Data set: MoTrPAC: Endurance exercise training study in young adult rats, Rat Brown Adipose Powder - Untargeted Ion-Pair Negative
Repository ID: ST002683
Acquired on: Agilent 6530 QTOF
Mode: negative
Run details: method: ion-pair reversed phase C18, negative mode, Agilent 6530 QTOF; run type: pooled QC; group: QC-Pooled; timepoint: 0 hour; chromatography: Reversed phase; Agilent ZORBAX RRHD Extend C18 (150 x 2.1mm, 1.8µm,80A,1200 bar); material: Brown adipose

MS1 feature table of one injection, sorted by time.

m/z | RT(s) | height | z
900.134 | 939 | 3.0e3 | -
472.269 | 939 | 2.3e3 | -
699.386 | 939 | 2.3e3 | -
547.278 | 940 | 6.1e3 | -
656.314 | 940 | 4.9e3 | -
826.270 | 940 | 4.5e3 | -
911.246 | 940 | 4.0e3 | 1
596.280 | 940 | 3.4e3 | -
996.224 | 940 | 3.2e3 | 1
741.292 | 940 | 3.1e3 | -
1070.088 | 940 | 2.5e3 | -
443.239 | 941 | 1.1e4 | 1
449.188 | 941 | 8.6e3 | 1
788.582 | 941 | 8.5e3 | 1
883.676 | 941 | 8.2e3 | 1
437.313 | 941 | 4.3e3 | -
802.213 | 941 | 4.3e3 | 1
774.565 | 941 | 4.3e3 | 1
800.580 | 941 | 2.3e3 | -
1081.202 | 941 | 2.1e3 | 1
666.432 | 942 | 8.9e3 | 1
299.259 | 942 | 8.0e3 | 1
461.144 | 942 | 7.7e3 | 1
609.527 | 942 | 4.2e3 | 1
642.361 | 942 | 4.2e3 | 1
680.295 | 942 | 3.7e3 | -
528.217 | 942 | 2.9e3 | -
748.437 | 942 | 2.5e3 | -
531.192 | 942 | 2.5e3 | -
651.079 | 942 | 2.3e3 | -
678.393 | 942 | 2.2e3 | 1
316.921 | 943 | 4.1e3 | -
1122.996 | 943 | 2.4e3 | -
486.876 | 944 | 1.1e4 | -
826.787 | 944 | 1.1e4 | -
433.292 | 944 | 8.2e3 | 1
416.284 | 944 | 8.0e3 | 1
1081.719 | 944 | 7.5e3 | -
370.296 | 944 | 5.1e3 | -
508.307 | 944 | 4.1e3 | -
